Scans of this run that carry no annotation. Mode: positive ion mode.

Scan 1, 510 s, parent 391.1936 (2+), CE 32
{391.1959, 100.0%; 149.0234, 33.9%; 759.3919, 9.5%; 167.0349, 3.9%; 110.0708, 3.5%; 85.6442, 2.7%; 89.0604, 2.6%; 71.0857, 2.4%; 104.3667, 2.2%; 95.7791, 2.1%}

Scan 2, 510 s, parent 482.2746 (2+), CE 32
{482.2802, 100.0%; 110.0710, 38.5%; 86.0965, 37.2%; 201.1239, 26.3%; 464.3286, 16.3%; 381.1678, 12.8%; 419.8540, 11.2%; 156.0770, 11.1%; 129.1022, 11.1%; 467.9145, 10.8%; 72.0806, 9.5%; 84.0806, 8.1%; 567.3326, 7.6%; 84.0442, 7.0%; 566.9911, 4.8%; 366.2092, 4.6%; 303.8057, 3.9%; 348.1856, 3.8%; 566.6552, 3.8%; 69.0699, 3.8%; 88.0392, 3.6%; 81.0700, 3.6%}

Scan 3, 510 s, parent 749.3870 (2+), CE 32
{110.0718, 100.0%; 749.3786, 24.9%; 129.1032, 21.0%; 201.1247, 19.3%; 381.1726, 18.1%; 195.0873, 13.2%; 274.0922, 13.1%; 735.3724, 12.9%; 744.5753, 11.6%; 136.0757, 11.5%; 120.0812, 9.8%; 267.1177, 9.1%; 132.1027, 9.1%; 147.0770, 9.0%; 381.6722, 8.7%; 229.1167, 8.3%; 745.3398, 8.1%; 919.4916, 8.1%; 437.7149, 7.9%; 129.0672, 7.3%; 185.1653, 6.8%; 186.0768, 6.8%}

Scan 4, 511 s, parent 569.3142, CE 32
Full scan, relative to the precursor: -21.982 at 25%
{569.3157, 100.0%; 110.0716, 12.5%; 86.0966, 11.1%; 201.1252, 6.7%; 70.0650, 5.8%; 72.0807, 5.4%; 156.0764, 5.2%; 84.0443, 5.0%; 84.0813, 4.6%; 129.1031, 4.4%; 187.0732, 4.2%; 219.8043, 3.6%}

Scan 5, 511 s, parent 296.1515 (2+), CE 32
{299.0617, 100.0%; 296.1543, 48.6%; 569.3123, 24.3%; 281.9122, 19.4%; 283.0299, 18.9%; 195.8753, 15.5%; 281.0508, 15.2%; 225.8872, 12.2%; 130.0499, 8.6%; 251.8638, 7.7%; 201.8650, 7.4%; 213.8871, 7.1%; 444.1876, 7.1%; 269.8737, 6.1%; 105.4398, 6.0%; 250.8890, 5.9%; 67.3628, 5.7%; 263.9006, 5.5%; 177.8636, 5.4%; 54.1032, 5.3%; 52.1997, 5.2%}

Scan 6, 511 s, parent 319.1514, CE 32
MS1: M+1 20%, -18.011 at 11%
{319.1515, 100.0%; 220.8841, 5.9%; 218.8679, 4.8%; 202.8731, 3.6%; 301.1408, 1.8%; 219.8711, 1.6%; 79.8896, 1.2%}

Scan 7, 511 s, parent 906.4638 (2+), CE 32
{666.3208, 100.0%; 233.1649, 72.3%; 906.4553, 56.0%; 765.3903, 44.8%; 129.1023, 44.7%; 503.2556, 43.1%; 389.2116, 36.5%; 136.0757, 33.6%; 261.1715, 29.8%; 244.0927, 27.9%; 667.3204, 27.2%; 226.1226, 26.0%; 243.1460, 25.9%; 897.9456, 22.4%; 245.0768, 21.9%; 649.2981, 21.8%; 878.4719, 21.6%; 1146.6128, 19.3%; 358.1607, 19.3%; 261.1157, 17.9%; 898.4379, 17.3%; 486.2250, 17.2%}

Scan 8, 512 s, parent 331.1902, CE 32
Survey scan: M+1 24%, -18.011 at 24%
{313.1812, 100.0%; 69.0696, 23.0%; 295.1671, 18.3%; 199.1112, 16.3%; 219.1002, 16.2%; 215.1068, 16.1%}

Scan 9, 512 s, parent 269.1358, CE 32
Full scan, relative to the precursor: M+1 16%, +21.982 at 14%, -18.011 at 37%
{84.9601, 100.0%; 237.1213, 99.5%; 181.0839, 57.1%}

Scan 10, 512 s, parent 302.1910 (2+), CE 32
{279.1885, 100.0%; 256.1873, 59.2%; 279.6884, 30.9%; 256.6894, 24.5%; 110.0720, 18.8%; 184.1697, 10.6%; 287.8639, 10.5%; 270.1343, 10.5%; 274.8541, 8.9%; 288.9318, 8.6%; 270.9169, 7.3%}

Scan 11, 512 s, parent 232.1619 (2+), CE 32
{183.9124, 100.0%; 143.0705, 64.1%; 173.0503, 56.2%; 201.0469, 52.0%; 217.9540, 42.9%; 85.0288, 42.7%; 214.1523, 40.6%; 219.0275, 34.7%; 201.9247, 31.2%; 84.9600, 30.3%; 199.9425, 25.9%; 84.0810, 23.9%; 205.0122, 23.8%; 213.9589, 22.6%; 174.1253, 21.3%; 86.0967, 20.0%; 155.0393, 17.7%; 186.0102, 15.4%; 216.4628, 15.1%; 173.8694, 14.0%; 143.1064, 13.6%; 214.6536, 12.9%}

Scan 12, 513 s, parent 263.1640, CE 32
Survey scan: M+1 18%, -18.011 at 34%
{263.1677, 100.0%; 245.1545, 45.0%; 217.1586, 21.1%; 111.0444, 18.5%; 174.9005, 18.3%; 147.1168, 15.8%; 248.9006, 15.4%; 147.0799, 14.8%; 203.1431, 14.5%; 84.9602, 13.4%; 105.0695, 12.5%; 133.0662, 11.5%; 179.0717, 11.4%; 221.1541, 11.1%; 133.1003, 11.1%; 248.9673, 10.8%; 153.0546, 10.7%; 235.1689, 10.5%; 119.0854, 10.4%; 165.0543, 9.5%; 185.1330, 9.5%; 208.8847, 9.2%}

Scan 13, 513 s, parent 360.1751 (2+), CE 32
{360.1754, 100.0%; 697.3618, 13.9%; 698.3665, 2.9%; 362.5955, 1.2%; 174.8842, 1.1%}

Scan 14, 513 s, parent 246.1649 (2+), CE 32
{183.9122, 100.0%; 217.9538, 49.9%; 213.9590, 34.5%; 199.9437, 33.6%; 237.1597, 31.8%; 231.9703, 27.4%; 201.9225, 25.0%; 228.1549, 15.3%; 203.9387, 14.4%; 185.9268, 12.9%; 246.1625, 9.0%; 237.6624, 8.7%; 168.9253, 8.3%; 223.1630, 7.1%; 214.1580, 6.2%; 114.1028, 6.1%; 165.9029, 6.0%; 167.9171, 5.7%; 219.9332, 5.1%; 208.1366, 4.7%; 207.1351, 4.4%; 215.1646, 4.0%}

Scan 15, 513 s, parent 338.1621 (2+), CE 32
{338.1619, 100.0%; 653.3358, 28.4%; 654.3361, 8.2%; 72.5877, 1.1%; 84.5338, 0.9%; 72.5962, 0.9%; 84.5446, 0.9%; 302.7753, 0.9%; 89.0596, 0.8%; 218.8687, 0.6%}

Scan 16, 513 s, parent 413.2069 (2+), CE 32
{413.2041, 100.0%; 803.4236, 18.6%; 301.1427, 11.0%; 804.4250, 5.3%; 189.0176, 3.6%; 171.0034, 2.1%; 253.5880, 2.1%; 110.0713, 1.9%; 151.6416, 1.8%}

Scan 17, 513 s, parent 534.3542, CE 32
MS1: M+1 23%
{534.3577, 100.0%; 110.0714, 24.8%; 84.0808, 19.2%; 302.7991, 18.0%; 86.0970, 17.2%; 308.1946, 16.6%; 84.0439, 14.4%; 334.2387, 9.2%; 70.0653, 8.4%; 129.1027, 8.1%; 68.0429, 8.1%}

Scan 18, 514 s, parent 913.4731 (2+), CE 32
{666.3210, 100.0%; 233.1649, 64.4%; 129.1024, 52.3%; 765.3871, 49.1%; 913.4648, 48.5%; 503.2550, 47.1%; 389.2110, 39.7%; 261.1696, 39.1%; 136.0760, 34.6%; 244.0926, 30.6%; 243.1445, 30.4%; 226.1230, 28.8%; 878.4650, 27.5%; 667.3220, 27.4%; 245.0768, 25.4%; 904.9590, 24.9%; 1160.6296, 21.7%; 649.2961, 21.7%; 870.4684, 20.8%; 948.4725, 19.8%; 1061.5497, 19.8%; 358.1619, 18.9%}

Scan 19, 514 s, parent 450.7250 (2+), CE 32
{334.2032, 100.0%; 72.0809, 65.7%; 403.2342, 56.8%; 617.3141, 42.4%; 518.2638, 29.6%; 432.2803, 22.8%; 256.1325, 21.4%; 81.0702, 21.0%; 288.1980, 17.9%; 419.8611, 17.3%; 207.1255, 16.7%; 398.6974, 16.4%; 287.1369, 14.5%; 274.1902, 13.6%; 303.8083, 13.2%; 187.1078, 12.9%; 307.8087, 11.0%; 291.8014, 10.4%; 335.1993, 10.2%; 251.1367, 9.4%; 208.1354, 8.7%; 106.4089, 8.2%}

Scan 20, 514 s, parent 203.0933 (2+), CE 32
{129.1387, 100.0%; 112.1121, 56.6%; 189.0002, 12.5%; 84.9594, 8.3%; 185.0964, 5.0%; 170.9936, 4.2%; 175.1133, 3.9%; 161.0111, 3.8%; 84.0816, 3.7%; 97.1021, 3.7%; 117.0207, 3.6%; 72.0812, 3.1%; 157.1030, 2.8%; 125.0965, 2.7%; 161.0974, 2.6%; 83.0861, 2.6%; 185.0065, 2.4%; 121.0655, 2.4%; 58.0656, 2.2%}

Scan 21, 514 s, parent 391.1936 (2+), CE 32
{329.2093, 100.0%; 373.1991, 78.1%; 149.0233, 55.5%; 759.3865, 16.2%; 89.0594, 12.0%; 97.7938, 8.3%; 167.0341, 5.9%; 368.1596, 5.2%; 133.0860, 5.2%; 373.0999, 5.2%}

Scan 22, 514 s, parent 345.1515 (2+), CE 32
{345.1516, 100.0%; 667.3226, 19.8%; 668.3192, 7.3%; 609.3064, 4.7%; 442.4120, 3.1%; 386.1841, 3.0%; 280.1764, 3.0%; 537.3665, 3.0%; 56.5541, 2.7%}

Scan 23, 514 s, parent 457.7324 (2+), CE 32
{72.0809, 100.0%; 631.3392, 73.4%; 532.2723, 53.8%; 256.1277, 35.5%; 403.2309, 32.6%; 212.1404, 18.7%; 632.3447, 17.7%; 405.7035, 17.5%; 284.1234, 17.2%; 287.1352, 14.3%; 239.1026, 13.8%; 201.1238, 13.2%; 251.1380, 13.0%; 229.1185, 10.9%; 211.1077, 10.6%; 240.1339, 10.6%; 157.0612, 10.5%; 152.0707, 10.2%; 533.2747, 10.1%; 88.0396, 9.9%; 274.1879, 9.3%; 140.0341, 9.0%}

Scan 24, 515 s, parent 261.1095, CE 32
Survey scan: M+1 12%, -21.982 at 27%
{261.1134, 100.0%; 84.9590, 4.0%; 135.0127, 2.2%; 84.0807, 2.1%; 173.0477, 1.8%; 119.0840, 1.7%; 91.0539, 1.6%; 218.8684, 1.6%; 67.0544, 1.4%; 247.0163, 1.3%}

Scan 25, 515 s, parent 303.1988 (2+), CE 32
{280.1963, 100.0%; 303.2008, 79.0%; 257.1940, 73.0%; 280.6965, 32.0%; 257.6951, 26.9%; 184.1692, 12.7%; 110.0707, 12.5%; 288.9314, 10.2%; 248.1889, 9.3%; 214.1590, 4.0%; 270.9195, 3.9%; 239.1852, 3.4%; 248.6906, 3.2%; 216.8761, 3.2%; 150.5901, 2.8%; 381.3350, 2.6%; 285.6123, 2.6%; 148.9052, 2.5%; 84.0796, 2.4%; 162.9334, 2.4%; 100.9449, 2.4%; 86.6769, 2.3%}

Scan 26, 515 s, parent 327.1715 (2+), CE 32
{521.2551, 100.0%; 89.0596, 90.3%; 477.2320, 79.5%; 69.0336, 70.3%; 327.1706, 62.4%; 133.0861, 43.2%; 565.2814, 40.1%; 347.1673, 34.3%; 98.9842, 33.0%; 99.0441, 27.5%; 522.2638, 23.4%; 261.1309, 22.5%; 87.0438, 19.6%; 305.1549, 18.9%; 111.0442, 18.4%; 208.1009, 17.2%; 123.0420, 16.6%; 313.2020, 16.4%; 287.1459, 16.4%; 303.1406, 16.1%; 433.2106, 13.7%; 389.1711, 12.1%}

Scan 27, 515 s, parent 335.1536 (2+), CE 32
{335.1512, 100.0%; 313.1424, 11.4%; 521.2579, 6.1%; 89.0599, 5.1%; 291.1283, 4.1%; 233.0729, 4.0%; 161.0651, 3.6%; 477.2364, 3.5%; 69.0339, 3.4%; 565.2917, 3.3%; 313.6444, 3.1%; 208.1027, 3.1%; 277.1000, 2.8%; 653.3439, 2.8%; 317.2116, 2.8%; 260.1120, 2.7%; 282.1228, 2.5%; 238.0985, 2.2%; 133.0866, 2.1%; 111.0456, 2.0%; 99.0446, 2.0%; 189.0443, 1.9%}

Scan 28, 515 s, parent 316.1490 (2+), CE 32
{270.2054, 100.0%; 298.1901, 73.2%; 89.0596, 50.2%; 252.1933, 32.5%; 280.1795, 26.8%; 87.0445, 24.4%; 609.3094, 20.0%; 258.1584, 19.8%; 133.0865, 16.4%; 256.1806, 15.7%; 238.1694, 15.7%; 111.0451, 10.4%; 302.0633, 10.4%; 184.1337, 10.2%; 107.0867, 10.0%; 69.0342, 9.9%; 154.1176, 9.5%; 158.1044, 9.4%; 160.0238, 9.3%; 81.5914, 8.2%; 56.3649, 8.1%}

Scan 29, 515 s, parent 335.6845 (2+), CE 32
{313.1411, 100.0%; 521.2554, 68.2%; 89.0601, 61.6%; 69.0336, 60.8%; 477.2247, 49.5%; 233.0708, 41.2%; 565.2940, 29.5%; 291.1285, 28.2%; 133.0866, 26.0%; 260.1108, 24.9%; 182.0703, 22.9%; 299.1983, 22.5%; 139.0523, 20.2%; 161.0650, 20.1%; 313.6468, 18.9%; 282.1261, 18.4%; 317.2087, 18.3%; 111.0443, 17.9%; 230.1142, 17.2%; 653.3395, 17.0%; 277.0964, 15.6%; 238.0979, 14.6%}

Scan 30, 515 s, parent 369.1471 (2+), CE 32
{346.1446, 100.0%; 346.6462, 29.1%; 233.0703, 13.6%; 459.2158, 6.9%; 189.0433, 6.2%; 324.1345, 6.1%; 277.0958, 5.5%; 415.1933, 5.1%; 333.2101, 4.8%; 669.2969, 4.1%; 147.1163, 3.3%; 161.1307, 3.0%; 145.0163, 2.9%; 81.0694, 2.8%; 259.0852, 2.8%; 207.0531, 2.8%; 163.0280, 2.7%; 57.0697, 2.6%; 251.0784, 2.5%; 89.7501, 2.2%; 84.0931, 2.1%; 97.6846, 2.0%}

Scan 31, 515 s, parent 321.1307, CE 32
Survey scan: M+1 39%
{321.1286, 100.0%; 295.1667, 4.2%; 84.9369, 2.8%; 53.8002, 2.6%}

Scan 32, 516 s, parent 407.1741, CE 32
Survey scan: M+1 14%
{389.1652, 100.0%; 345.1365, 67.7%; 221.0869, 25.6%; 239.0976, 16.3%; 343.1604, 15.6%; 336.2541, 15.4%; 56.9652, 14.7%; 236.1674, 13.9%; 361.1693, 10.7%; 100.9479, 9.8%; 290.2067, 9.6%; 82.0736, 8.6%}

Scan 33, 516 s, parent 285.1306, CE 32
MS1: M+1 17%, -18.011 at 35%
{285.1290, 100.0%; 84.9598, 34.4%; 256.8794, 28.5%; 238.8729, 16.3%; 197.0780, 10.3%}

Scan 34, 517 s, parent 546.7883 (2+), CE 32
{514.2811, 100.0%; 86.0966, 55.7%; 386.2025, 45.1%; 136.0767, 44.6%; 515.2748, 33.3%; 110.0721, 32.7%; 129.1033, 27.5%; 84.0448, 20.6%; 93.0697, 19.8%; 154.3872, 19.1%; 84.0811, 17.9%; 165.0538, 17.0%; 528.2805, 16.9%; 398.1850, 15.2%; 91.0527, 14.5%; 302.7917, 14.2%; 166.2587, 13.2%; 101.0713, 12.9%; 89.8163, 11.7%}

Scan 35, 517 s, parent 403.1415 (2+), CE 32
{346.1468, 100.0%; 89.0596, 35.4%; 302.7730, 28.7%; 110.8999, 23.0%; 248.0797, 22.5%; 148.8529, 20.4%; 72.9357, 19.2%; 98.1302, 17.7%}

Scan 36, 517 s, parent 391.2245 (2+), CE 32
{149.0235, 100.0%; 89.0594, 36.8%; 759.3909, 31.5%; 329.2110, 30.9%; 373.1996, 30.2%; 133.0857, 22.5%; 167.0328, 17.3%; 71.0852, 14.1%; 155.0691, 9.4%; 376.6515, 7.5%; 593.0629, 7.0%; 704.8295, 6.5%; 191.9188, 6.3%; 70.5998, 6.2%; 530.6595, 6.2%; 87.0437, 6.1%}

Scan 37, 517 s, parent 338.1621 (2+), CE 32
{320.1856, 100.0%; 246.1850, 27.1%; 653.3375, 23.2%; 302.1754, 22.6%; 206.0815, 20.9%; 274.1815, 14.1%; 160.0760, 13.1%; 164.0706, 11.7%; 132.0808, 10.3%; 654.3522, 6.9%; 228.1785, 6.0%; 278.1787, 5.1%; 99.0811, 4.2%; 292.1944, 4.0%; 147.0803, 3.2%; 224.0967, 3.0%; 84.5449, 2.5%; 260.1659, 2.5%; 71.0859, 2.4%; 302.7979, 2.4%; 302.2447, 2.3%; 84.5541, 2.1%}

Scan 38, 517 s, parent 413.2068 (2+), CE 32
{803.4263, 100.0%; 301.1425, 28.1%; 804.4273, 27.1%; 393.1845, 12.4%; 89.0592, 10.4%; 103.3070, 9.0%; 395.1288, 8.8%; 103.2932, 8.4%; 660.3807, 7.3%; 375.1677, 7.2%; 171.0019, 7.1%; 447.4887, 6.2%; 91.0541, 5.9%; 515.0747, 5.7%; 145.2528, 5.6%; 89.2753, 5.5%}

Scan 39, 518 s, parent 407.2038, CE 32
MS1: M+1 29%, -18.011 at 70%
{407.2047, 100.0%; 236.1664, 5.8%; 389.1796, 4.5%; 390.2944, 4.0%; 365.2485, 3.7%; 297.1892, 3.7%; 336.2548, 3.4%; 320.2272, 3.3%; 81.0707, 3.2%; 290.2145, 2.9%; 273.2915, 2.6%; 84.0812, 2.6%; 213.1297, 2.5%; 72.0811, 2.4%; 72.9356, 2.4%; 119.9411, 2.2%; 190.0840, 2.2%}

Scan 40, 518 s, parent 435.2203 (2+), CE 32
{847.4393, 100.0%; 335.1967, 35.3%; 417.1908, 27.9%; 848.4359, 27.3%; 290.1747, 24.1%; 216.3376, 20.2%; 302.8114, 15.7%; 79.3595, 13.5%}

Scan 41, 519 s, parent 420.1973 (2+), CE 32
{402.2578, 100.0%; 304.1912, 86.9%; 817.4161, 42.1%; 110.0722, 33.8%; 698.9127, 28.6%; 66.2856, 27.4%; 151.0987, 25.1%; 80.8109, 22.6%; 71.7252, 22.6%; 78.0891, 21.1%}

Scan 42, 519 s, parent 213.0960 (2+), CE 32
{195.0838, 100.0%; 204.0909, 93.5%; 198.9859, 85.6%; 186.0809, 55.2%; 183.9130, 31.8%; 168.0797, 31.3%; 177.0859, 30.4%; 168.9744, 26.9%; 88.0758, 26.8%; 156.0777, 19.0%; 110.0709, 18.2%; 159.0140, 18.2%; 181.0862, 16.9%; 182.9907, 16.3%; 195.5864, 14.8%; 180.9810, 13.4%; 84.9594, 12.8%; 204.5926, 11.5%; 81.0698, 10.1%; 131.0844, 9.9%; 184.9718, 9.5%; 201.9233, 9.2%}

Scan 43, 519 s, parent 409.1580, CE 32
{391.2079, 100.0%; 181.0581, 23.2%}

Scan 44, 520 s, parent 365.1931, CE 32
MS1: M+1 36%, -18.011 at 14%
{365.1937, 100.0%; 347.1817, 5.5%; 336.9306, 4.9%; 218.8672, 2.8%; 329.1711, 2.1%; 86.0959, 2.1%; 129.1027, 2.0%; 202.8742, 1.7%; 220.8850, 1.7%; 146.0573, 1.7%; 299.7493, 1.5%}

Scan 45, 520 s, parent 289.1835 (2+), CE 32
{227.6570, 100.0%; 271.1676, 48.9%; 417.3122, 36.0%; 236.6615, 30.8%; 228.1575, 30.4%; 463.3195, 25.8%; 87.0555, 24.7%; 240.1496, 20.4%; 200.1550, 18.8%; 219.1467, 18.4%; 99.0080, 17.1%; 280.6695, 15.5%; 173.0970, 15.3%; 259.6649, 14.6%; 218.6527, 12.8%; 250.6590, 12.8%; 242.9285, 12.7%; 241.6522, 12.4%; 210.1395, 11.8%; 253.1615, 11.2%; 418.3016, 10.7%; 248.6631, 10.7%}

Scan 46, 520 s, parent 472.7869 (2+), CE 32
{187.1441, 100.0%; 129.1023, 42.9%; 215.1390, 32.8%; 86.0964, 22.2%; 730.4360, 14.3%; 242.1864, 10.9%; 101.0710, 10.3%; 84.0808, 8.8%; 243.1348, 8.7%; 375.2236, 7.7%; 188.1471, 6.7%; 142.1228, 6.3%; 583.3814, 5.3%; 74.0601, 4.7%; 488.3096, 4.5%; 731.4377, 4.3%; 344.1811, 4.2%; 143.1183, 3.9%; 601.3918, 3.7%; 148.0604, 3.6%; 197.1294, 3.3%; 84.0444, 3.2%}

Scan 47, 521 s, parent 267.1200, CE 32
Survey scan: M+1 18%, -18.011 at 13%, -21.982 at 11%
{267.1187, 100.0%; 206.4442, 1.7%; 167.3456, 1.6%}

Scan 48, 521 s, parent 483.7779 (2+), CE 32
{483.7793, 100.0%; 187.1441, 94.7%; 752.4163, 42.7%; 86.0964, 32.8%; 201.1244, 30.9%; 465.2707, 20.6%; 215.1393, 19.9%; 110.0718, 18.6%; 561.6665, 17.1%; 84.0808, 16.5%; 129.1029, 15.3%; 200.0565, 13.7%; 84.0446, 12.8%; 182.0458, 12.7%; 101.0713, 12.4%; 74.0600, 11.7%; 753.4109, 11.7%; 623.3771, 11.3%; 344.1833, 10.8%; 156.0775, 10.6%; 88.0394, 10.4%; 148.0619, 10.2%}

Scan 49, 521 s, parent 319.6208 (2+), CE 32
{319.6205, 100.0%; 220.8824, 92.9%; 264.1030, 82.0%; 301.2170, 69.4%; 218.8690, 66.6%; 202.8745, 65.3%; 322.9526, 59.5%; 86.0968, 51.4%; 304.9413, 46.3%; 84.0443, 34.9%; 219.8709, 27.5%; 203.8731, 27.2%; 323.9510, 26.7%; 145.1018, 25.3%; 221.8874, 25.3%; 264.6082, 19.0%; 412.1847, 18.3%; 305.9503, 17.3%; 408.2129, 17.3%; 298.6665, 16.7%; 236.1752, 15.2%; 133.1045, 14.3%}

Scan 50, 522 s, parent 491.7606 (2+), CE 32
{491.7620, 100.0%; 110.0715, 51.6%; 156.0769, 33.6%; 469.7474, 27.6%; 86.0961, 14.1%; 405.2228, 12.2%; 187.1445, 10.6%; 382.2208, 9.3%; 474.2762, 8.9%; 346.6828, 8.6%; 70.0652, 7.8%; 127.3636, 7.3%; 470.2530, 7.0%; 281.1160, 6.5%; 405.7207, 6.4%; 108.3125, 5.7%; 84.0800, 5.6%}

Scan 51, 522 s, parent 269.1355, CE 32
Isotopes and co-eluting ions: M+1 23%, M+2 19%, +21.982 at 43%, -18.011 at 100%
{269.1380, 100.0%; 255.0905, 6.1%; 100.9496, 5.3%; 84.9593, 4.7%}

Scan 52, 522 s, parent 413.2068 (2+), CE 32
{413.2113, 100.0%; 301.1429, 12.5%; 803.4223, 10.9%; 381.1579, 7.8%; 804.4169, 5.4%; 171.0096, 3.0%; 363.1521, 2.8%; 91.0540, 2.8%; 189.0155, 2.7%; 86.0965, 2.7%; 375.1700, 2.6%; 89.0596, 2.2%; 156.1664, 2.2%}

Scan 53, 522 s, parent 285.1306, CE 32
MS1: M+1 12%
{285.1309, 100.0%; 285.2780, 0.8%}

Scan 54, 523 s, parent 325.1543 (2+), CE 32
{325.1555, 100.0%; 627.3218, 22.5%; 569.3147, 10.1%; 628.3350, 6.7%; 271.1705, 3.6%; 121.1008, 2.7%; 296.9505, 2.7%; 308.9743, 2.5%; 202.8722, 2.4%; 570.3101, 2.3%; 307.1867, 2.2%; 211.1472, 2.2%; 289.1813, 2.1%; 99.0811, 1.8%; 69.6981, 1.8%; 131.0857, 1.7%; 290.9647, 1.7%; 75.4950, 1.7%; 218.8657, 1.7%; 261.7621, 1.6%; 220.8788, 1.5%; 75.9835, 1.5%}

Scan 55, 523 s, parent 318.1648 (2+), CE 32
{318.1644, 100.0%; 613.3409, 37.5%; 614.3438, 9.2%; 262.0448, 2.8%; 68.1433, 1.0%; 244.0336, 0.9%; 79.5460, 0.8%}

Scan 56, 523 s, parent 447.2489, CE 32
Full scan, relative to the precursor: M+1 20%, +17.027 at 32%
{447.2521, 100.0%; 204.1408, 7.5%; 222.0962, 6.3%; 132.0815, 6.2%}

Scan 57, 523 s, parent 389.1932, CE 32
{389.1934, 100.0%; 72.0807, 2.7%; 371.1776, 2.1%; 110.0716, 1.1%; 366.2369, 1.0%; 86.0959, 0.8%}

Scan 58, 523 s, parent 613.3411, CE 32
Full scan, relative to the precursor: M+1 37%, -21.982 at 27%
{613.3407, 100.0%; 86.0968, 0.8%; 110.0711, 0.7%}

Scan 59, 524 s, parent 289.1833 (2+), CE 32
{217.1218, 100.0%; 227.6569, 86.2%; 85.0285, 55.6%; 271.1670, 54.5%; 228.1590, 35.0%; 87.0558, 32.8%; 275.0569, 32.4%; 242.9297, 31.9%; 133.1029, 30.4%; 218.6527, 30.2%; 417.3136, 29.7%; 236.6641, 23.3%; 210.1376, 22.9%; 250.6601, 21.8%; 157.1017, 21.7%; 231.1413, 21.7%; 230.1462, 20.6%; 86.0320, 18.4%; 225.1654, 17.1%; 253.1552, 17.1%; 211.1488, 16.9%; 145.1014, 16.2%}

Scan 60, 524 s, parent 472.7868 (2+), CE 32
{130.0502, 100.0%; 454.2833, 56.0%; 187.1439, 42.8%; 428.2897, 42.3%; 129.1026, 24.2%; 86.0964, 19.0%; 455.2830, 18.2%; 215.1388, 15.9%; 84.0803, 10.5%; 429.2855, 10.1%; 84.0443, 9.9%; 110.0710, 9.7%; 101.0710, 9.4%; 202.1320, 8.6%; 91.1162, 7.9%; 81.0700, 7.0%; 485.9863, 6.5%; 67.5998, 6.1%; 67.5916, 5.5%}

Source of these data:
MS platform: Thermo Q Exactive HF-X Orbitrap
Run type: pooled QC
Sample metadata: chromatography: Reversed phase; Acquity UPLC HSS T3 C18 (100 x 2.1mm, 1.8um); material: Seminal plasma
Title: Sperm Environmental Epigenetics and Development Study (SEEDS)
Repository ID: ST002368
